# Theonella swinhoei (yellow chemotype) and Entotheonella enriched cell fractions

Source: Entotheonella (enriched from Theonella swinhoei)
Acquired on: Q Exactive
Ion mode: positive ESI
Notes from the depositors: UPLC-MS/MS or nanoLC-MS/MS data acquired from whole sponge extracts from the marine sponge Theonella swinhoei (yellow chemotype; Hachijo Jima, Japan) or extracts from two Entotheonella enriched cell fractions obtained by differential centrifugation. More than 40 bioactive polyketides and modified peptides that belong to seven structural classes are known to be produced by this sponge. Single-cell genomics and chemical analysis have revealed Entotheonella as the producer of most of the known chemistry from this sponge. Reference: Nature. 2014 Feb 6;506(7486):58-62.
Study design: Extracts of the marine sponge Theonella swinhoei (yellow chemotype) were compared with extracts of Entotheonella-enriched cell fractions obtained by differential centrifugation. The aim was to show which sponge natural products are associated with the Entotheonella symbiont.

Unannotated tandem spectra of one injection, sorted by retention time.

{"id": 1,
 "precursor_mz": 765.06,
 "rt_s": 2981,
 "MZ": [175.1330, 184.0733, 199.1693, 227.2005, 228.2039, 229.2067, 233.1743, 255.2317, 256.2351, 257.2378, 283.2627, 284.2653, 313.2733, 393.2987, 534.2802, 551.2821],
 "y": [6, 3, 8, 99, 20, 2, 2, 100, 21, 2, 11, 2, 1, 2, 2, 2]}

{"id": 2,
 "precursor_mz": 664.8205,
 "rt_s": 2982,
 "MZ": [140.0014, 149.0236, 149.0451, 157.1224, 175.1330, 225.0423, 227.2006, 233.1742, 264.2684, 265.2720, 266.2815, 272.2578, 278.2840, 279.2875, 280.2902, 285.0095, 290.2846, 292.2993, 296.2953, 299.0620, 359.0281, 362.2365, 376.2511, 390.1669, 532.5085, 533.5118],
 "y": [1, 2, 1, 3, 8, 1, 2, 3, 44, 10, 1, 2, 100, 23, 2, 1, 1, 1, 2, 1, 8, 1, 3, 1, 4, 2]}

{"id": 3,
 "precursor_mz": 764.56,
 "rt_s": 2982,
 "MZ": [175.1329, 184.0734, 199.1693, 227.2005, 228.2039, 233.1752, 255.2317, 256.2350, 283.2626, 284.2657, 393.2971, 551.2823],
 "y": [5, 4, 10, 94, 17, 2, 100, 20, 11, 2, 2, 3]}

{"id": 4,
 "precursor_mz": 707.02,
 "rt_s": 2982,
 "MZ": [149.0233, 150.0269, 151.1482, 157.1223, 159.1380, 163.1479, 165.1638, 167.0338, 175.1329, 176.1360, 184.0733, 185.0768, 207.2103, 225.2205, 227.2005, 233.1746, 278.2838, 282.2786, 291.2157, 296.2960, 298.2751, 299.2574, 307.2623, 309.2275, 311.2564, 313.2735, 316.3194, 359.0276, 413.2673, 523.4722, 535.4719, 536.4760, 537.4879, 538.4907, 605.2763, 705.5029],
 "y": [31, 2, 8, 21, 4, 2, 2, 2, 47, 4, 41, 2, 3, 4, 14, 20, 6, 6, 5, 3, 6, 18, 2, 2, 3, 18, 3, 3, 6, 4, 45, 17, 100, 4, 7, 2]}

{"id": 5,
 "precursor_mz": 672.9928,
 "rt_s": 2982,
 "MZ": [195.0831, 227.2004, 228.2038, 233.1746, 255.2112, 262.2532, 264.2684, 276.2687, 278.2839, 279.2875, 285.0096, 290.2836, 291.2168, 291.2865, 299.0612, 307.2628, 308.2592, 355.0701, 357.0687, 357.2423, 361.0235, 393.2941, 478.2177, 479.2216, 544.5082, 545.5120, 562.5175, 563.3752, 576.4971, 577.5005, 590.5120, 591.5153, 592.5189, 593.5256, 621.4182, 670.9517],
 "y": [4, 74, 13, 23, 6, 5, 7, 15, 97, 16, 4, 38, 5, 4, 5, 6, 9, 4, 5, 12, 5, 5, 19, 5, 29, 11, 6, 4, 11, 4, 60, 100, 31, 7, 4, 5]}

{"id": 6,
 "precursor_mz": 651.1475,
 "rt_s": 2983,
 "MZ": [135.1169, 140.0011, 149.0235, 157.1224, 159.1379, 175.1329, 176.1363, 195.0838, 233.1746, 255.2316, 264.2684, 265.2718, 266.2766, 278.2840, 279.2873, 280.2909, 282.2791, 284.2935, 291.2171, 307.2636, 362.2356, 364.2538, 389.1603, 389.2483, 390.1658, 429.1281, 447.2924, 457.2643, 458.2680, 459.2641, 485.1903, 505.3347, 538.5184, 541.2548, 563.3750, 621.4172],
 "y": [2, 2, 4, 13, 3, 31, 3, 4, 14, 10, 100, 47, 5, 82, 69, 9, 4, 2, 3, 2, 3, 2, 6, 2, 4, 4, 2, 28, 9, 2, 14, 2, 3, 5, 2, 3]}

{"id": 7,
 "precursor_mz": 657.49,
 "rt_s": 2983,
 "MZ": [149.0232, 157.1223, 159.1381, 173.1323, 174.1358, 175.1329, 176.1363, 185.1324, 195.0842, 227.2005, 228.2039, 233.1745, 251.1852, 256.2632, 257.2253, 268.2633, 270.2784, 278.2833, 282.2793, 290.2838, 291.2164, 291.2869, 307.2633, 309.2274, 357.2426, 367.2682, 389.2506, 413.2662, 447.2923, 464.2379, 505.3328, 563.3771, 576.4959, 577.5007, 578.5099, 621.4188],
 "y": [12, 42, 9, 47, 7, 100, 11, 6, 7, 72, 11, 40, 8, 5, 5, 7, 6, 5, 5, 39, 9, 6, 8, 7, 16, 6, 12, 5, 16, 19, 14, 14, 34, 16, 13, 15]}

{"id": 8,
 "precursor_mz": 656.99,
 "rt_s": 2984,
 "MZ": [149.0233, 157.1224, 159.1380, 173.1324, 174.1363, 175.1329, 176.1366, 185.1326, 195.0835, 223.0634, 227.2005, 228.2039, 233.1746, 234.1787, 256.2635, 270.2782, 278.2840, 290.2840, 291.2168, 291.2872, 307.2643, 309.2286, 357.2425, 367.2679, 389.2510, 413.2659, 447.2919, 464.2375, 505.3334, 511.2192, 563.3766, 576.4967, 577.4993, 578.5095, 621.4188, 622.4202],
 "y": [9, 41, 11, 67, 8, 100, 8, 8, 9, 5, 84, 13, 42, 7, 8, 6, 7, 46, 10, 5, 6, 6, 18, 5, 11, 8, 15, 16, 17, 7, 17, 47, 23, 17, 18, 5]}

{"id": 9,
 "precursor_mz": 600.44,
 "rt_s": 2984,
 "MZ": [171.1380, 175.1330, 176.1367, 215.1640, 227.1998, 233.1746, 234.1782, 251.1853, 255.2313, 257.2474, 258.2508, 269.2468, 271.2630, 272.2676, 285.2787, 286.2816, 291.2176, 297.2786, 299.2941, 300.2977, 301.1403, 309.2274, 309.2786, 313.1995, 331.2078, 367.2688, 389.2501, 413.2658, 425.3110, 441.3033, 447.2927, 448.2930, 505.3347, 563.3779, 564.3796, 580.5479],
 "y": [24, 100, 9, 5, 6, 44, 7, 6, 10, 45, 7, 6, 41, 9, 35, 9, 9, 8, 39, 8, 5, 8, 35, 5, 7, 7, 17, 19, 5, 12, 22, 5, 19, 18, 6, 5]}

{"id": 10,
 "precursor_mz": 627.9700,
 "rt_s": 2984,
 "MZ": [133.0859, 149.0233, 157.1224, 159.1379, 175.1329, 176.1365, 223.0638, 225.0424, 226.2529, 227.2005, 228.2039, 233.1750, 238.2524, 264.2685, 268.9779, 270.2786, 278.2841, 282.2794, 285.0093, 286.0102, 287.0074, 299.0613, 300.0609, 301.0594, 355.0696, 356.0707, 357.0681, 359.0281, 360.0277, 361.0269, 413.2685, 443.1773, 499.2394, 500.2434, 505.3355, 555.3023],
 "y": [4, 20, 19, 4, 41, 4, 12, 9, 7, 100, 14, 14, 6, 22, 4, 4, 32, 4, 23, 9, 4, 22, 7, 5, 26, 11, 7, 15, 5, 4, 3, 8, 46, 16, 4, 6]}

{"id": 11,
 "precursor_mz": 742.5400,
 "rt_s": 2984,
 "MZ": [157.1223, 159.1380, 167.0554, 175.1329, 184.0733, 191.1431, 192.0031, 195.0029, 223.0633, 225.0428, 227.2004, 233.1746, 239.0947, 268.9779, 281.0503, 285.0093, 299.0614, 300.0620, 301.0591, 301.1415, 307.2638, 313.2734, 314.2766, 342.9967, 344.9757, 345.9754, 355.0695, 357.2091, 359.0280, 360.0286, 361.0262, 413.2660, 414.2686, 549.4885, 551.5031, 552.5071],
 "y": [21, 5, 30, 48, 16, 8, 6, 27, 8, 21, 18, 22, 19, 5, 7, 40, 100, 24, 13, 5, 5, 25, 8, 6, 20, 7, 44, 9, 93, 12, 8, 22, 6, 6, 22, 10]}

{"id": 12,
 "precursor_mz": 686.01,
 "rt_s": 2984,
 "MZ": [149.0234, 149.0450, 157.1222, 159.1378, 162.1124, 167.0555, 173.1176, 175.1330, 176.1363, 223.0633, 225.0423, 227.2010, 233.1746, 264.2683, 278.2845, 285.0092, 286.0090, 299.0614, 300.0625, 333.0975, 355.0698, 356.0713, 357.0679, 359.0282, 360.0287, 361.0268, 430.2176, 447.2914, 505.3347, 590.5115, 591.5140, 603.5160, 604.5266, 605.5319, 606.5323, 679.4595],
 "y": [40, 6, 20, 4, 4, 6, 4, 52, 4, 14, 14, 10, 20, 6, 10, 30, 7, 34, 8, 4, 35, 12, 6, 33, 14, 7, 5, 7, 5, 100, 27, 9, 44, 20, 5, 8]}

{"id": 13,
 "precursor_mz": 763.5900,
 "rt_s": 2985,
 "MZ": [169.9902, 175.1328, 184.0732, 199.1694, 200.1726, 227.2004, 228.2038, 233.1747, 252.2693, 255.2316, 256.2350, 257.2390, 278.2849, 283.2628, 284.2666, 299.0626, 307.2634, 313.2735, 325.2734, 342.3004, 351.1933, 352.1948, 365.2097, 393.2951, 413.2662, 534.2805, 551.2826, 552.2875, 575.5074, 591.5463],
 "y": [1, 8, 5, 13, 2, 94, 16, 3, 1, 100, 18, 1, 1, 16, 3, 1, 1, 1, 1, 1, 2, 2, 1, 5, 1, 1, 3, 1, 2, 1]}

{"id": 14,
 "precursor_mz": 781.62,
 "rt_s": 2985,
 "MZ": [167.0336, 175.1329, 199.1693, 200.1732, 227.2004, 228.2038, 229.2072, 233.1750, 255.2316, 256.2349, 257.2380, 283.2628, 284.2665, 301.1404, 393.2971, 413.2661, 522.5248, 523.5311],
 "y": [2, 4, 13, 2, 93, 18, 2, 2, 100, 21, 2, 14, 3, 4, 11, 16, 5, 2]}

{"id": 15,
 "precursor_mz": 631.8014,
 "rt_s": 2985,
 "MZ": [133.0861, 135.1170, 140.0012, 149.0235, 157.1223, 159.1379, 173.1176, 175.1330, 176.1363, 184.0741, 195.0836, 227.2005, 228.2041, 233.1747, 251.1857, 255.2317, 264.2685, 265.2720, 278.2841, 279.2876, 280.2908, 282.2785, 291.2176, 307.2636, 309.2269, 362.2361, 389.1604, 389.2503, 413.2658, 416.1471, 447.2928, 456.2557, 457.2647, 505.3337, 563.3797, 621.4139],
 "y": [5, 2, 1, 5, 15, 2, 1, 32, 3, 5, 6, 5, 3, 12, 1, 7, 100, 10, 67, 17, 1, 2, 2, 1, 2, 3, 6, 3, 4, 5, 3, 4, 32, 3, 3, 4]}

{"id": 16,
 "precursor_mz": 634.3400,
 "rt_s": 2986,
 "MZ": [133.0862, 133.1016, 149.0234, 157.1223, 159.1379, 175.1329, 176.1359, 184.0733, 195.0838, 227.2003, 233.1745, 234.1785, 244.2638, 255.2316, 264.2684, 265.2719, 266.2839, 278.2838, 279.2874, 282.2789, 291.2179, 389.1602, 389.2469, 390.1635, 413.2652, 414.2693, 416.1481, 447.2932, 456.2563, 457.2642, 458.2674, 459.2668, 505.3334, 538.5179, 563.3761, 621.4146],
 "y": [8, 3, 10, 20, 4, 45, 5, 6, 13, 4, 18, 3, 3, 9, 100, 22, 4, 9, 5, 4, 4, 15, 4, 3, 5, 3, 7, 4, 5, 58, 18, 4, 6, 3, 4, 4]}

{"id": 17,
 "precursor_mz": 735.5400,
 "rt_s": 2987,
 "MZ": [157.1221, 175.1329, 227.2003, 228.2037, 255.2315, 256.2347, 313.2737, 521.3036],
 "y": [1, 2, 100, 10, 100, 14, 1, 3]}

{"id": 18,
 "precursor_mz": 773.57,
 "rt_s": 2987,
 "MZ": [175.1330, 176.1367, 184.0734, 225.0423, 227.2007, 233.1747, 251.0422, 264.2680, 265.9612, 278.2844, 285.0092, 291.2175, 299.0610, 301.1414, 307.2620, 313.2732, 349.2157, 355.0699, 359.0275, 363.1915, 365.2103, 367.2198, 383.2045, 389.2517, 413.2663, 414.2686, 447.2928, 505.3347, 563.3771, 578.3424, 579.3466, 585.4252, 603.5441, 621.4183, 679.4565, 737.5021],
 "y": [100, 10, 41, 10, 8, 45, 10, 9, 8, 9, 11, 8, 18, 13, 16, 8, 8, 15, 16, 10, 15, 8, 24, 10, 46, 17, 13, 15, 15, 22, 11, 8, 9, 17, 17, 18]}

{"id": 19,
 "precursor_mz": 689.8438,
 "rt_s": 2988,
 "MZ": [142.9387, 149.0234, 150.0267, 157.1223, 159.1379, 167.0340, 175.1329, 176.1364, 184.0734, 227.2006, 233.1746, 234.1781, 264.2675, 268.2630, 276.2680, 278.2839, 279.2876, 282.2788, 290.2842, 291.2162, 299.0612, 301.1412, 307.2627, 357.0683, 389.2508, 393.2927, 413.2657, 447.2926, 505.3340, 563.3777, 572.5019, 590.5125, 591.5154, 592.5198, 621.4188, 679.4557],
 "y": [6, 50, 4, 21, 4, 7, 54, 6, 100, 9, 23, 3, 4, 3, 3, 20, 3, 15, 10, 5, 3, 6, 3, 4, 5, 4, 10, 6, 7, 6, 17, 17, 20, 7, 7, 5]}

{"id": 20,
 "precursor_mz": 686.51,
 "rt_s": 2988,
 "MZ": [149.0234, 157.1223, 159.1380, 162.1123, 167.0339, 175.1330, 176.1359, 223.0632, 225.0426, 227.2002, 233.1747, 264.2675, 278.2834, 285.0095, 286.0088, 299.0617, 300.0609, 307.2622, 355.0695, 356.0696, 357.0681, 359.0281, 360.0280, 361.0262, 389.2514, 447.2929, 505.3326, 563.3723, 590.5120, 591.5151, 604.5273, 605.5311, 606.5276, 621.4202, 679.4595, 686.5052],
 "y": [43, 26, 5, 5, 6, 58, 6, 14, 17, 9, 21, 5, 9, 29, 6, 31, 7, 5, 36, 13, 8, 35, 13, 8, 7, 8, 5, 7, 100, 38, 44, 24, 7, 7, 8, 5]}

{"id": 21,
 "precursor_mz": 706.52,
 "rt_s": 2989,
 "MZ": [149.0234, 150.0267, 151.1481, 157.1223, 159.1379, 167.0342, 173.1179, 175.1329, 176.1365, 184.0733, 185.0773, 227.2005, 233.1744, 278.2841, 282.2780, 285.0096, 294.2788, 296.2947, 298.2732, 299.0614, 299.2580, 307.2619, 312.2889, 313.2750, 316.3205, 355.0688, 357.0666, 359.0290, 535.4722, 536.4749, 537.4894, 538.4904, 584.5004, 586.5134, 605.2776, 606.2778],
 "y": [78, 6, 3, 27, 8, 11, 3, 64, 5, 100, 6, 16, 22, 10, 10, 6, 5, 6, 6, 3, 7, 6, 3, 3, 6, 7, 3, 5, 46, 17, 15, 6, 3, 3, 9, 7]}

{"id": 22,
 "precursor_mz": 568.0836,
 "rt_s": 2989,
 "MZ": [121.1015, 123.1173, 135.1168, 149.0232, 149.1325, 157.1224, 159.1383, 163.1478, 173.1541, 175.1330, 187.1694, 224.2373, 227.2004, 228.2043, 233.1749, 238.2530, 239.2563, 247.2427, 257.2473, 258.2507, 264.2670, 275.2580, 278.2850, 282.2788, 284.2940, 285.2780, 286.2811, 309.2775, 407.8163, 422.8033, 425.8277, 426.8273, 481.8150, 491.5008, 519.4971, 548.5207],
 "y": [3, 2, 3, 4, 3, 6, 2, 2, 2, 11, 2, 2, 22, 2, 4, 5, 4, 2, 100, 13, 2, 5, 3, 4, 4, 16, 2, 2, 2, 2, 3, 2, 2, 3, 2, 2]}

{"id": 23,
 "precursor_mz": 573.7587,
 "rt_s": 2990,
 "MZ": [123.1172, 133.0861, 149.0234, 157.1223, 158.1259, 159.1378, 173.1176, 175.1329, 176.1360, 182.1904, 185.0786, 185.1149, 203.0924, 227.2005, 228.2038, 233.1746, 234.1783, 251.1851, 257.2470, 258.2512, 259.2535, 264.0655, 291.2158, 301.1407, 309.2264, 331.2079, 362.1413, 367.2676, 389.2508, 413.2658, 414.2684, 426.7965, 447.2940, 448.2956, 505.3341, 563.3782],
 "y": [4, 12, 13, 46, 4, 7, 5, 100, 9, 10, 6, 5, 5, 15, 6, 37, 4, 5, 9, 9, 5, 4, 6, 6, 5, 6, 4, 4, 11, 25, 5, 5, 11, 4, 11, 10]}

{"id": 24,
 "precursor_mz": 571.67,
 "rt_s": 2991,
 "MZ": [121.1015, 123.1173, 133.0861, 135.1172, 139.1119, 149.0235, 149.1332, 157.1223, 159.1380, 163.1483, 173.1540, 175.1330, 176.1358, 182.1902, 187.1696, 219.2103, 227.2004, 228.2039, 233.1743, 257.2473, 258.2509, 259.2539, 275.2581, 276.2608, 285.2777, 286.2817, 291.2128, 309.2263, 362.1406, 389.2506, 413.2658, 422.8027, 447.2907, 505.3313, 563.3773, 569.3182],
 "y": [1, 1, 5, 1, 1, 5, 2, 14, 3, 2, 1, 25, 2, 3, 3, 2, 20, 3, 10, 100, 24, 4, 5, 1, 12, 3, 2, 1, 1, 2, 6, 3, 3, 2, 3, 2]}

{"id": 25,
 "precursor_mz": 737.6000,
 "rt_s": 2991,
 "MZ": [175.1332, 227.2006, 228.2039, 229.2061, 255.2318, 256.2351, 257.2375, 313.2747, 549.4874, 550.4908],
 "y": [2, 95, 17, 2, 100, 21, 2, 2, 4, 1]}

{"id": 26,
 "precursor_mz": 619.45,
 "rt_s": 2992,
 "MZ": [173.1175, 175.1329, 176.1363, 184.0738, 215.1645, 227.2003, 228.2314, 233.1744, 234.1778, 239.1069, 251.1846, 261.2206, 264.2681, 268.2635, 282.2792, 291.2150, 294.2793, 307.2629, 309.2270, 340.3559, 349.2582, 367.2668, 389.2508, 447.2925, 469.3272, 495.8343, 502.4987, 505.3353, 522.5239, 554.5266, 563.3777, 572.5408, 573.5452, 574.5457, 603.5466, 617.5969],
 "y": [5, 100, 10, 5, 4, 18, 5, 46, 7, 10, 7, 7, 8, 5, 18, 11, 13, 5, 6, 4, 4, 8, 6, 13, 6, 4, 4, 12, 10, 5, 13, 15, 10, 5, 25, 9]}

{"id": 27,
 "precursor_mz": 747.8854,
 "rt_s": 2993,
 "MZ": [157.1224, 159.1380, 167.0340, 167.0556, 175.1331, 176.1366, 184.0735, 195.0031, 225.0425, 227.2005, 233.1748, 285.0092, 286.0094, 287.0072, 291.2161, 299.0615, 300.0618, 301.0598, 307.2628, 313.2733, 325.2737, 355.0703, 356.0708, 357.0688, 359.0285, 360.0293, 361.0259, 362.0266, 413.2663, 447.2950, 505.3344, 561.4881, 563.3779, 621.4197, 679.4586, 737.5037],
 "y": [37, 9, 8, 8, 100, 8, 87, 19, 11, 18, 42, 18, 9, 11, 8, 21, 9, 11, 10, 22, 10, 15, 12, 16, 23, 19, 27, 8, 16, 9, 10, 27, 10, 9, 10, 9]}

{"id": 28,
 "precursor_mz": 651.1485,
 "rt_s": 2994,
 "MZ": [135.1171, 149.0234, 157.1223, 159.1378, 175.1329, 176.1367, 195.0840, 227.1999, 233.1745, 251.1853, 255.2317, 256.2354, 264.2684, 265.2720, 266.2759, 278.2840, 279.2873, 280.2913, 282.2796, 284.2947, 291.2162, 309.2267, 366.3721, 389.1602, 389.2516, 390.1637, 416.1472, 457.2643, 458.2674, 459.2670, 485.1895, 505.3331, 538.5211, 541.2552, 563.3751, 621.4174],
 "y": [3, 9, 21, 5, 52, 6, 9, 3, 21, 4, 33, 7, 100, 49, 7, 87, 73, 11, 5, 4, 5, 4, 4, 16, 4, 7, 4, 81, 28, 7, 12, 4, 3, 5, 4, 4]}

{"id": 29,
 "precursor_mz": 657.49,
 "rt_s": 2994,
 "MZ": [149.0233, 157.1224, 159.1174, 159.1380, 173.1326, 174.1358, 175.1329, 176.1361, 185.1325, 227.2005, 228.2038, 233.1747, 234.1787, 255.2099, 256.2625, 268.2633, 278.2841, 290.2839, 291.2169, 307.2622, 357.2425, 358.2449, 367.2685, 389.2505, 400.1166, 411.1427, 413.2654, 447.2921, 505.3336, 511.2191, 563.3773, 576.4941, 577.4987, 578.5081, 621.4188, 639.4434],
 "y": [4, 14, 4, 4, 100, 15, 34, 4, 11, 32, 5, 13, 2, 6, 3, 2, 2, 9, 3, 2, 29, 8, 2, 5, 2, 3, 2, 5, 6, 4, 6, 6, 2, 4, 5, 2]}

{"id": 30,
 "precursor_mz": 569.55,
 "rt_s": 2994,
 "MZ": [118.0950, 121.1014, 123.1174, 125.0965, 131.1070, 133.0859, 135.1169, 139.1118, 145.1225, 149.0235, 149.1325, 153.1275, 157.1222, 159.1380, 163.1480, 173.1539, 175.1329, 177.1639, 187.1696, 201.1851, 219.2110, 227.2004, 228.2043, 233.1749, 257.2473, 258.2507, 259.2541, 264.2686, 275.2577, 278.2838, 282.2794, 284.2939, 285.2776, 286.2816, 309.2789, 422.8039],
 "y": [1, 2, 2, 1, 1, 2, 3, 1, 1, 4, 2, 1, 6, 3, 2, 1, 11, 1, 1, 1, 1, 18, 4, 3, 100, 19, 2, 2, 5, 2, 1, 4, 13, 3, 2, 2]}

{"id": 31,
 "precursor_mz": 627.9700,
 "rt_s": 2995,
 "MZ": [133.0860, 149.0233, 157.1223, 159.1383, 167.0338, 175.1329, 176.1365, 223.0636, 225.0430, 226.2526, 227.2004, 228.2041, 233.1747, 238.2523, 264.2684, 270.2784, 278.2844, 282.2787, 285.0092, 286.0103, 287.0062, 299.0615, 300.0610, 313.2741, 355.0692, 356.0700, 357.0664, 359.0284, 447.2934, 461.3041, 499.2397, 500.2430, 505.3357, 563.3759, 579.5481, 621.4202],
 "y": [6, 24, 21, 3, 3, 50, 2, 10, 5, 10, 100, 16, 13, 8, 19, 2, 27, 8, 18, 3, 2, 13, 5, 2, 15, 7, 6, 7, 3, 3, 11, 3, 3, 3, 3, 3]}

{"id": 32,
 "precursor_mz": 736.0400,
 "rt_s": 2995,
 "MZ": [157.1223, 175.1329, 184.0732, 227.2005, 228.2039, 255.2316, 256.2349, 313.2739, 549.4879],
 "y": [1, 3, 1, 93, 13, 100, 15, 2, 2]}

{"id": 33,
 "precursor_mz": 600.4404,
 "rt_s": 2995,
 "MZ": [171.1380, 173.1174, 175.1329, 176.1363, 227.2009, 233.1746, 251.1852, 255.2313, 257.2474, 258.2499, 271.2628, 272.2666, 285.2787, 286.2830, 291.2169, 297.2776, 299.2936, 300.2965, 307.2626, 309.2276, 309.2785, 313.2748, 367.2689, 389.2498, 411.3601, 413.2664, 414.2686, 423.2903, 439.2874, 441.3016, 447.2932, 505.3340, 506.3368, 549.4863, 563.3752, 580.5513],
 "y": [15, 6, 100, 13, 7, 46, 7, 7, 36, 7, 33, 8, 29, 7, 10, 5, 28, 7, 5, 7, 27, 10, 7, 15, 5, 15, 5, 5, 5, 12, 17, 16, 7, 5, 16, 8]}

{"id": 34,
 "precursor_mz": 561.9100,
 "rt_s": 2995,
 "MZ": [117.0913, 118.0948, 123.1174, 133.0860, 149.0233, 150.0268, 157.1224, 159.1381, 171.0992, 171.1379, 173.0787, 175.0749, 175.1330, 176.1362, 189.0160, 195.0841, 223.0629, 224.2369, 227.2006, 233.1744, 235.9764, 236.2376, 254.8881, 282.2785, 299.0619, 301.1405, 389.2496, 413.2660, 414.2697, 423.8316, 447.2913, 475.1060, 479.8225, 505.3360, 516.4808, 545.5022],
 "y": [81, 5, 4, 16, 18, 4, 28, 5, 17, 4, 24, 6, 49, 5, 5, 5, 6, 10, 13, 14, 8, 6, 4, 4, 15, 29, 4, 100, 15, 7, 7, 4, 6, 6, 5, 5]}

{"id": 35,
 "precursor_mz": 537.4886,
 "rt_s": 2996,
 "MZ": [55.0551, 57.0343, 57.0707, 59.0500, 60.0533, 67.0550, 69.0706, 71.0863, 73.0475, 79.0655, 81.0705, 83.0861, 85.0290, 85.1018, 87.0447, 89.0603, 91.0582, 95.0861, 97.0654, 97.1016, 99.0809, 101.0964, 109.1015, 111.1171, 113.0601, 115.0756, 117.0913, 123.1171, 157.1223, 167.0555, 175.1326, 227.2002, 299.0613, 300.0621, 301.0581, 344.9756],
 "y": [3, 16, 13, 100, 4, 5, 10, 12, 3, 4, 12, 9, 7, 8, 19, 4, 3, 15, 3, 6, 7, 2, 10, 2, 2, 9, 13, 4, 2, 4, 3, 2, 9, 2, 2, 2]}

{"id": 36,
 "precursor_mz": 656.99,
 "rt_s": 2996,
 "MZ": [149.0235, 157.1222, 159.1170, 159.1377, 173.1324, 174.1359, 175.1328, 176.1361, 185.1323, 227.2003, 228.2038, 233.1745, 251.1847, 255.2099, 256.2629, 265.1945, 270.2779, 278.2838, 290.2836, 291.2160, 309.2265, 357.2420, 358.2446, 367.2668, 389.2513, 400.1152, 411.1401, 413.2661, 447.2923, 505.3320, 511.2186, 563.3768, 576.4952, 578.5158, 621.4205, 622.4221],
 "y": [3, 17, 4, 4, 100, 13, 38, 4, 11, 32, 5, 15, 2, 5, 2, 3, 2, 3, 7, 3, 2, 29, 7, 2, 4, 3, 3, 2, 6, 6, 3, 5, 6, 4, 6, 2]}

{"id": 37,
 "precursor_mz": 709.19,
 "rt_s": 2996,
 "MZ": [149.0233, 150.0267, 151.1481, 155.0104, 157.1223, 159.1377, 165.1641, 167.0338, 175.1330, 176.1359, 184.0733, 207.2111, 221.2260, 225.2209, 227.2004, 233.1745, 239.2370, 278.2835, 282.2794, 291.2157, 299.2578, 300.2613, 301.1403, 307.2634, 313.2735, 314.2767, 320.2551, 413.2655, 414.2700, 472.2341, 535.4720, 536.4767, 537.4879, 538.4911, 539.4961, 621.4210],
 "y": [10, 2, 6, 2, 9, 2, 3, 1, 24, 2, 7, 3, 3, 2, 5, 10, 1, 2, 3, 1, 13, 2, 2, 2, 12, 3, 1, 12, 1, 2, 4, 3, 100, 41, 7, 1]}

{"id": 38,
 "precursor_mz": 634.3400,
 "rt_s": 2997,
 "MZ": [133.0861, 135.1173, 139.0211, 149.0233, 157.1225, 159.1381, 175.1329, 176.1364, 184.0738, 193.0683, 195.0838, 196.0883, 227.1995, 233.1746, 244.2639, 255.2314, 264.2684, 265.2723, 266.2815, 278.2838, 279.2859, 282.2790, 389.1608, 390.1627, 413.2654, 416.1465, 417.1508, 447.2916, 456.2563, 457.2643, 458.2676, 459.2644, 505.3337, 563.3753, 589.5408, 621.4194],
 "y": [6, 4, 2, 5, 15, 3, 39, 2, 6, 5, 22, 3, 3, 15, 3, 12, 59, 10, 3, 6, 4, 4, 21, 5, 4, 10, 4, 4, 8, 100, 28, 8, 4, 4, 2, 5]}

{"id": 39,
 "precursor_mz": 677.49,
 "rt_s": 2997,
 "MZ": [187.1121, 189.1637, 191.1429, 233.1745, 251.1847, 259.2419, 261.2577, 264.2685, 265.2720, 276.2685, 277.2719, 278.2840, 279.2875, 286.2733, 288.2895, 290.2840, 291.2133, 291.2873, 292.2993, 309.2274, 357.2426, 358.2454, 376.2518, 388.2505, 389.2528, 393.2987, 393.3366, 394.2959, 447.2924, 505.3323, 544.5092, 545.5120, 546.5244, 563.3784, 564.5323, 621.4159],
 "y": [3, 1, 1, 8, 1, 5, 2, 10, 1, 16, 3, 100, 15, 2, 2, 33, 2, 9, 9, 2, 3, 3, 4, 2, 2, 4, 2, 2, 3, 2, 6, 5, 7, 2, 1, 3]}

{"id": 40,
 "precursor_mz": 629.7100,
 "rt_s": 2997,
 "MZ": [133.0861, 149.0233, 157.1225, 159.1382, 173.0595, 173.1170, 175.1330, 176.1360, 199.1684, 223.0633, 227.2005, 228.2041, 233.1746, 264.2682, 265.2719, 270.2784, 278.2840, 279.2877, 285.0086, 286.0096, 291.2162, 299.0612, 307.2634, 309.2259, 313.2730, 355.0698, 356.0694, 357.0675, 360.0273, 367.2685, 376.2501, 389.2512, 413.2652, 447.2927, 499.2388, 563.3723],
 "y": [7, 20, 30, 2, 3, 4, 55, 5, 2, 2, 100, 20, 23, 43, 5, 2, 73, 14, 7, 4, 5, 7, 2, 2, 4, 5, 6, 5, 4, 2, 2, 4, 6, 5, 6, 4]}
